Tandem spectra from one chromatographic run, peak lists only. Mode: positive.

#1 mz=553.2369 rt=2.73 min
149.060		6
173.130		6
181.048		10
196.059		6
233.100		7
239.088		7
295.085		6
315.136		6
323.703		6
328.057		6
333.689		6
335.177		6
337.057		6
337.104		100
338.108		13
339.113		7
339.177		12
355.129		6
433.671		6
437.160		6
439.062		6
456.540		6
472.684		6
495.745		6
503.233		6
507.166		6
513.612		6
550.667		6

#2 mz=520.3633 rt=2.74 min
120.083		5
133.086		15
177.112		15
178.116		5
221.136		8
239.091		16
239.151		9
244.093		5
266.164		6
267.154		5
277.104		5
279.171		5
307.151		4
309.191		6
327.205		7
339.166		4
357.172		5
371.232		5
397.239		5
405.743		4
416.257		5
459.275		14
469.990		8
498.482		5
503.307		100
504.309		24
505.299		8
517.305		5

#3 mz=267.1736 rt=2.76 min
106.068		20
108.065		22
116.062		19
117.071		21
121.031		22
123.080		20
127.040		21
141.090		19
149.126		19
150.067		23
153.095		23
167.083		57
169.059		19
183.098		21
189.078		20
193.086		20
200.111		28
203.101		21
205.121		39
222.000		22
233.109		31
243.073		20
249.115		28
251.108		20
252.115		22
252.137		20
265.104		100
265.139		47

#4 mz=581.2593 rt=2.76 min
99.029		10
127.011		10
132.103		15
173.096		10
181.050		12
181.084		12
188.049		10
190.059		13
197.052		10
219.099		29
233.117		34
239.090		14
239.115		9
267.156		30
323.144		15
337.105		42
365.137		100
366.135		16
371.149		12
401.159		64
402.160		16
403.175		71
404.178		11
417.157		11
419.174		14
476.951		10
481.570		10
579.204		16

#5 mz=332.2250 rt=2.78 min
105.034		18
119.062		7
119.086		9
136.079		7
137.057		16
137.092		8
149.058		100
164.081		7
164.116		7
165.106		7
174.067		7
189.092		11
207.111		7
213.073		7
221.153		9
223.064		7
227.107		11
252.150		8
255.101		7
276.072		7
287.131		12
296.183		16
299.190		9
300.165		8
301.106		8
301.199		8
313.708		7
319.087		7

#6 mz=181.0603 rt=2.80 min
95.010		13
95.078		15
96.085		15
97.067		20
98.972		14
105.073		18
107.018		14
108.020		32
110.037		32
113.994		13
114.041		14
123.007		27
123.080		13
126.065		13
133.033		16
133.099		14
134.945		18
138.027		25
139.041		14
141.954		13
150.063		17
153.055		100
159.943		14
161.097		19
163.114		14
166.030		15
171.067		59
179.071		14

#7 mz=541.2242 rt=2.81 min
135.088		10
139.128		10
140.055		10
153.059		18
163.071		14
181.050		100
184.057		10
186.137		10
187.145		11
196.048		10
249.115		10
259.948		10
283.087		15
283.151		20
284.154		10
325.191		10
331.151		27
343.102		24
366.109		10
391.735		11
432.122		11
462.913		12
482.753		12
498.497		16
509.510		12
515.908		10
521.123		12
539.558		12

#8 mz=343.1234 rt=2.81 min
105.034		13
155.069		4
163.075		40
164.078		7
181.050		100
182.053		7
199.059		11
297.192		3
325.091		18

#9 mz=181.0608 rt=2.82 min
95.011		50
97.969		35
99.073		29
101.036		31
107.086		31
108.021		30
110.039		43
113.979		27
119.055		28
121.028		28
123.006		56
125.059		50
135.081		50
136.072		37
137.090		29
138.030		27
139.041		23
142.027		37
153.054		100
154.058		48
160.071		29
164.810		26
165.091		28
166.817		27
171.064		77
172.071		28
173.012		26
179.002		26

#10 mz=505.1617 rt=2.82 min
95.065		47
97.033		47
112.112		39
122.072		37
138.095		37
139.015		39
159.099		39
165.071		37
169.046		42
186.059		42
193.139		49
194.137		44
207.102		44
209.155		100
223.041		46
223.992		39
239.063		41
247.092		42
248.090		39
249.150		39
265.145		71
266.104		42
277.014		44
302.097		44
391.228		42
445.921		47
457.675		42
502.117		44

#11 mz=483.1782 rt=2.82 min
109.029		5
110.036		8
115.054		5
138.036		6
153.053		13
153.120		6
181.049		100
182.053		11
199.060		15
231.062		8
239.087		20
241.066		5
249.037		5
249.082		5
265.060		5
265.099		5
267.158		6
268.156		5
283.081		7
287.153		7
291.180		5
321.147		8
325.098		15
343.101		17
343.247		5
349.705		5
393.220		5
420.179		6

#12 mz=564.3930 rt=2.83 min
166.102		8
167.074		8
177.114		20
212.137		8
267.152		9
291.133		8
299.978		8
303.162		8
307.159		10
323.038		8
337.104		28
365.136		18
387.163		12
404.190		8
418.115		8
419.654		9
427.223		9
451.261		9
453.113		10
480.218		8
487.101		8
488.256		8
498.493		9
501.321		8
533.658		8
547.333		100
548.341		26
562.273		8

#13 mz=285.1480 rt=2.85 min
91.054		77
116.067		68
121.028		68
130.068		65
133.111		71
148.045		68
151.177		68
152.049		81
153.127		94
173.156		74
185.081		87
185.135		84
191.102		100
208.214		65
209.111		65
226.146		65
229.224		77
230.050		65
230.164		77
233.151		81
236.100		65
249.147		71
261.261		74
265.145		77
269.207		68
277.104		71
283.153		68
283.201		71

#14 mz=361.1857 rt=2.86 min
94.041		10
105.035		60
120.083		9
130.050		8
163.075		100
164.076		19
165.012		8
167.070		17
169.064		13
181.084		17
187.075		8
189.092		19
212.050		9
226.741		9
227.170		10
228.179		12
235.075		12
247.098		10
253.089		12
259.102		9
271.132		8
279.100		13
287.685		9
297.113		13
315.127		12
317.140		15
343.149		12
361.181		13

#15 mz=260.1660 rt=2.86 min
104.076		30
105.071		30
109.846		25
117.065		28
119.034		38
128.026		32
136.063		28
137.097		31
139.109		25
143.108		26
145.067		29
147.117		28
160.060		51
161.048		30
170.061		30
171.103		54
172.060		39
173.070		30
181.123		29
188.052		34
189.065		26
204.108		29
215.081		30
218.086		31
218.868		28
227.127		52
245.136		100
258.168		59

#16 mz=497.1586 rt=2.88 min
97.064		4
111.045		4
121.027		5
129.052		4
138.035		4
140.047		5
153.055		8
171.071		4
171.113		6
181.049		100
181.085		4
182.053		16
199.060		9
200.063		4
267.153		5
317.165		4
325.092		18
326.099		5
332.864		4
337.104		23
338.103		7
341.683		4
343.102		17
344.103		4
371.129		4
410.100		4
495.182		7
495.289		5

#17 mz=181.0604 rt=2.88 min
100.994		10
101.096		11
107.070		59
108.995		7
110.034		6
110.046		13
111.010		6
119.054		7
120.849		7
126.044		19
129.025		6
129.058		7
130.057		6
131.036		7
141.069		19
141.954		12
145.017		32
151.067		7
153.054		14
154.075		51
156.875		7
159.064		6
160.093		8
163.027		15
163.076		8
163.132		100
164.135		15
175.062		10

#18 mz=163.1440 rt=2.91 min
81.067		4
89.060		7
90.064		3
101.096		27
105.033		19
107.070		100
108.073		12
145.020		3

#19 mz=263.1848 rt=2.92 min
145.022		4
147.086		3
154.074		4
155.072		3
163.031		4
175.067		4
181.042		3
182.106		100
183.107		4
184.102		4
201.079		5
219.092		10
235.062		7
243.123		9
244.127		4
251.077		3
261.135		11

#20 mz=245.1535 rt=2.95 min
97.103		13
107.087		13
113.022		4
124.880		4
125.096		80
126.100		10
131.033		5
135.084		5
136.123		4
143.106		12
153.092		16
163.076		4
163.120		4
171.101		100
172.104		16
184.111		4
189.113		33
190.118		8
191.173		4
201.081		6
210.142		4
215.054		6
219.091		15
225.112		6
227.129		42
228.130		14
237.101		5
243.225		5

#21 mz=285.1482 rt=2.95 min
99.041		26
103.071		28
107.090		28
111.045		27
114.095		29
116.069		25
121.065		44
133.099		27
149.089		24
157.014		26
172.037		27
175.062		26
177.126		24
183.101		41
184.112		24
195.091		25
201.074		24
206.093		29
207.148		26
223.163		24
230.952		24
239.057		31
251.128		27
257.106		24
258.140		26
265.131		25
269.129		28
283.112		100

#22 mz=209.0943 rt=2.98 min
103.053		12
105.034		8
117.037		7
121.064		20
123.045		10
128.062		7
131.050		21
133.028		16
134.034		12
145.027		33
146.030		7
146.055		7
147.044		11
149.060		45
152.049		7
153.055		19
161.059		7
166.062		11
167.108		10
177.054		100
178.059		11
181.083		9
187.066		8
189.091		7
191.070		41
193.041		9
194.055		9
207.101		7

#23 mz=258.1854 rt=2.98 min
108.995		49
111.081		53
117.091		53
127.114		47
132.066		53
135.116		88
143.109		53
163.023		47
167.146		49
171.100		44
173.032		72
179.069		65
179.108		47
184.079		65
184.098		47
194.093		51
196.179		44
197.124		42
199.132		100
200.207		47
211.058		65
215.130		53
217.045		47
220.211		47
225.145		53
236.078		56
249.765		51
250.007		47

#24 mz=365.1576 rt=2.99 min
94.073		19
117.033		23
121.037		19
137.099		22
149.061		24
160.006		22
169.050		23
181.070		19
182.109		19
200.100		22
203.065		20
215.124		20
218.122		36
219.091		20
235.060		29
235.105		21
236.140		100
243.100		38
258.108		22
264.067		21
275.171		21
278.144		25
285.091		22
291.210		24
292.093		22
318.136		20
332.190		22
347.181		30

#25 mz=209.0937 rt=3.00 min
103.055		10
107.046		7
117.035		9
118.040		7
119.048		6
121.065		7
131.048		9
132.053		4
133.028		4
134.036		9
137.057		5
145.030		19
147.042		10
148.050		8
149.060		28
149.095		4
153.054		8
159.052		5
167.031		4
176.044		7
177.055		100
178.058		13
180.077		4
181.086		12
191.071		40
192.074		8
193.083		4
194.057		7

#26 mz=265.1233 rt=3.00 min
102.045		21
103.055		8
115.054		51
116.059		9
117.070		15
127.057		6
128.060		19
130.040		12
131.049		9
143.049		9
145.066		23
147.043		24
155.060		14
157.030		7
171.121		6
173.060		100
174.064		15
175.039		9
187.075		10
190.063		56
191.062		12
203.069		22
205.087		94
206.091		24
209.119		14
217.088		56
235.099		10
249.144		17

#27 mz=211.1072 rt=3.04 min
90.872		30
104.940		28
105.035		77
105.067		28
119.087		27
121.069		57
123.082		29
125.099		32
133.102		32
140.084		32
148.117		29
149.060		100
149.097		39
150.033		28
150.066		30
151.111		29
153.016		29
161.092		29
166.977		33
167.070		68
168.096		35
177.129		35
184.103		32
190.117		28
195.117		52
197.116		29
202.046		28
209.081		29

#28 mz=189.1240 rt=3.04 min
97.102		24
98.104		3
107.086		13
111.083		4
125.097		100
126.099		12
135.082		7
137.097		4
143.107		5
153.091		6
171.102		35
172.107		5

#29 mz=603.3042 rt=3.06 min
95.049		7
173.103		8
181.052		11
189.040		8
209.045		28
209.073		11
210.051		11
212.183		12
217.095		8
227.060		34
245.070		46
263.078		19
264.076		10
278.131		8
289.134		9
323.147		8
366.137		7
390.222		8
395.213		7
396.148		10
407.118		9
412.132		8
415.165		100
416.168		39
425.089		8
510.988		9
513.283		9
548.332		8

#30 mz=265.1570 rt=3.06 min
99.043		17
102.047		16
115.054		17
131.086		17
147.117		16
155.060		16
163.112		26
173.059		69
173.093		31
174.062		18
184.079		16
189.132		19
190.063		44
191.108		32
204.094		18
205.086		47
206.085		27
206.123		16
208.076		16
209.118		100
210.125		25
223.096		17
227.059		17
231.140		40
235.105		16
247.086		19
249.149		77
251.128		18

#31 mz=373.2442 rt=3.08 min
99.082		4
107.086		7
109.101		15
119.084		8
121.102		5
123.083		5
123.120		6
133.101		5
135.117		19
137.096		6
149.131		4
151.146		10
175.148		18
179.071		4
185.114		6
193.158		46
194.159		5
209.155		3
210.152		3
211.169		100
212.172		24
282.094		4

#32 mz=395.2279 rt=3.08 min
105.034		56
111.069		47
135.077		47
144.109		47
156.079		63
162.065		58
180.135		56
185.113		72
190.973		58
193.050		47
199.182		53
203.164		51
210.112		49
215.093		53
220.223		51
222.098		47
225.017		56
233.166		58
240.005		53
249.169		51
310.105		53
314.131		58
345.195		49
360.156		67
365.094		53
393.185		100
393.240		51
393.662		49

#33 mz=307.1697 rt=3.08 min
117.100		69
119.087		54
129.018		54
135.114		59
137.135		56
140.042		56
143.082		64
161.044		49
172.092		51
175.113		51
177.084		62
181.046		54
187.061		56
191.047		54
205.121		51
211.130		56
215.101		62
240.267		56
244.095		51
247.076		51
252.166		69
262.194		56
263.077		54
266.039		64
288.198		51
289.966		59
292.117		51
305.137		100

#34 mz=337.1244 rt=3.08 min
104.052		61
108.024		68
123.085		71
129.070		65
143.084		71
145.046		68
150.101		61
157.012		68
157.062		71
170.087		68
172.079		74
192.107		68
207.099		74
225.116		61
236.167		61
247.086		71
248.043		90
257.071		77
266.140		97
274.081		84
277.144		84
289.131		68
297.096		71
318.232		68
319.101		84
327.247		94
330.699		90
335.185		100

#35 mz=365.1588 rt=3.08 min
110.071		66
111.069		71
123.080		84
124.051		58
131.037		58
133.085		61
137.095		53
138.000		58
147.093		66
159.044		50
179.141		50
185.125		55
197.112		61
201.094		68
213.126		53
215.026		63
217.130		68
227.125		53
231.161		55
243.094		53
249.181		68
251.128		53
263.096		55
268.099		63
272.142		68
293.195		95
332.941		61
363.182		100

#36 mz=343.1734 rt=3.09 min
97.064		7
105.033		43
106.036		8
135.042		7
155.112		6
163.076		100
164.077		15
181.051		24
182.118		6
183.104		6
192.038		8
193.072		6
208.157		6
217.101		6
222.122		6
239.094		6
249.184		9
256.147		6
261.142		6
265.112		7
279.216		6
297.103		6
305.181		7
307.150		6
307.191		10
312.107		6
312.132		6
341.193		11

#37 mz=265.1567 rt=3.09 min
119.088		13
129.072		11
140.984		12
142.044		11
153.098		11
155.104		11
162.876		12
167.105		19
171.114		12
173.059		33
179.143		11
190.063		15
191.106		27
192.021		12
195.111		10
205.126		11
207.137		34
209.115		100
213.129		11
217.082		11
220.096		10
223.068		12
230.098		13
231.139		11
240.023		10
243.086		11
249.147		61
263.131		23

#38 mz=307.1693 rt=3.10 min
95.084		70
111.056		55
116.062		50
121.105		55
127.056		61
130.057		50
147.115		45
171.056		55
174.112		50
177.057		61
178.091		48
183.955		64
193.119		55
193.180		55
200.035		59
202.122		61
218.106		52
234.163		64
243.275		45
245.887		48
258.168		70
267.006		52
267.084		50
273.830		55
283.164		48
289.130		50
297.045		48
305.136		100

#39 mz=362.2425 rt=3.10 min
102.070		8
105.032		11
106.041		9
125.094		7
127.076		7
133.086		24
147.117		13
155.097		8
158.095		7
163.075		100
164.080		8
165.090		8
167.070		7
177.113		29
179.117		7
190.136		10
199.126		13
221.140		13
222.136		7
233.063		7
243.151		12
255.091		7
265.161		7
309.198		8
341.100		8
342.232		7
343.145		11
344.158		12

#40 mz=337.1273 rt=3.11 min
95.047		21
96.998		30
161.109		20
167.079		19
171.058		21
177.007		19
179.103		22
183.101		26
191.138		20
194.085		20
215.020		21
230.134		24
231.140		29
237.048		22
242.104		26
265.144		21
267.130		20
271.083		21
274.176		21
290.149		22
299.125		21
304.084		22
305.125		21
311.195		27
321.186		22
323.753		20
335.145		47
335.183		100

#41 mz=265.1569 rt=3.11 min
95.087		40
103.076		37
112.992		42
137.074		42
141.062		36
147.103		52
154.076		36
157.032		36
167.108		39
173.098		37
179.103		39
187.077		34
189.127		67
205.067		37
207.105		36
209.117		100
210.161		34
211.064		43
213.137		42
219.059		36
229.055		36
231.140		45
242.135		37
247.083		72
247.111		43
249.147		78
250.092		45
263.129		61

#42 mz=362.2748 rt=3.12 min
95.085		9
102.066		6
105.034		24
106.039		7
109.101		20
121.107		9
125.096		6
131.083		8
133.101		6
163.075		64
164.078		12
215.180		22
230.143		13
233.190		31
249.185		7
251.199		59
252.204		15
269.216		13
280.231		20
307.186		8
308.224		42
309.222		17
324.215		6
325.209		7
326.232		100
327.233		23
328.237		6
344.237		7

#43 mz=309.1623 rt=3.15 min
149.097		4
153.088		5
163.075		4
165.088		5
181.119		5
211.075		5
247.149		5
273.188		4
291.134		100
292.135		20
293.136		6
293.208		9
307.151		18

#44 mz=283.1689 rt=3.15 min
92.049		33
105.073		29
123.040		28
133.062		34
155.084		30
155.107		30
163.116		33
163.984		28
165.132		28
175.116		30
194.068		32
197.102		32
199.996		32
202.026		29
205.095		34
205.190		32
207.165		30
209.061		29
209.111		74
225.092		50
242.082		29
247.245		29
253.086		100
254.086		52
264.245		30
280.204		30
281.137		38
281.170		29

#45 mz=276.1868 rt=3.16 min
94.069		5
95.059		8
99.045		5
105.066		5
107.048		12
123.124		5
124.006		5
133.072		5
138.131		10
150.129		5
151.082		5
157.072		4
159.034		4
165.125		5
168.070		6
176.043		5
177.047		5
183.136		17
201.114		5
205.044		6
212.044		5
223.130		5
230.169		5
232.180		100
233.183		15
234.182		8
258.083		16
267.097		12

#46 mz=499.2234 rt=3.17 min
123.046		26
139.040		26
142.028		30
149.055		27
158.996		26
163.071		34
181.052		85
213.042		24
247.061		23
250.069		29
276.075		23
283.152		32
298.163		30
300.130		28
309.066		23
314.127		27
323.102		23
325.218		23
331.111		27
335.174		39
336.148		24
337.105		100
339.152		24
341.146		30
343.108		26
382.149		26
496.194		24
496.690		29

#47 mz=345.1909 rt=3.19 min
91.053		5
99.051		4
103.054		19
105.034		15
107.046		6
121.066		5
122.036		20
133.062		13
135.078		7
137.059		50
138.065		9
145.062		9
151.075		9
162.068		9
163.076		100
164.079		23
165.068		4
185.113		16
209.119		7
216.088		5
235.124		5
251.140		4
263.106		6
293.175		6
295.131		24
299.098		5
311.089		7
327.157		7

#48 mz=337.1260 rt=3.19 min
96.050		15
108.045		13
108.993		14
145.055		12
166.086		12
175.058		15
181.083		12
195.050		12
197.046		19
201.133		10
210.020		12
211.127		12
221.085		12
222.121		18
225.053		12
251.046		12
254.130		12
264.132		12
272.069		12
273.965		14
277.196		12
291.166		12
297.151		12
302.083		13
313.141		14
335.137		9
335.182		100

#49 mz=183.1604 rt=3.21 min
95.084		7
97.966		6
108.020		7
110.032		6
115.058		7
124.055		7
125.060		7
126.034		6
126.919		5
133.030		9
137.097		6
141.959		7
149.135		5
153.055		24
154.060		5
155.092		6
155.166		8
156.139		100
157.139		25
163.028		5
165.094		5
170.056		6
171.067		5
181.048		57

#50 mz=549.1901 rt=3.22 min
107.055		6
154.066		7
179.001		9
181.051		19
182.056		9
192.085		7
233.081		12
241.041		6
256.013		6
258.108		7
282.098		6
285.071		6
324.025		6
333.042		6
337.106		100
337.188		14
338.109		25
339.115		8
340.211		8
344.264		6
348.138		7
356.176		7
365.139		9
366.131		6
368.723		6
373.119		6
439.212		6
446.736		10

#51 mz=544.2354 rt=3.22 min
110.035		5
125.060		13
153.053		14
154.062		8
155.069		5
181.049		100
182.054		11
185.082		31
199.060		19
227.083		4
233.077		5
234.081		5
241.072		5
325.091		7
326.096		5
334.194		4
337.104		23
338.109		17
343.104		36
344.111		8
345.110		6
365.131		8
387.888		4
400.187		4
440.130		5
481.003		4
498.498		6
540.343		4

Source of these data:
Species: Homo sapiens
Acquired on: maXis
Sample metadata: material: skin swab
Study: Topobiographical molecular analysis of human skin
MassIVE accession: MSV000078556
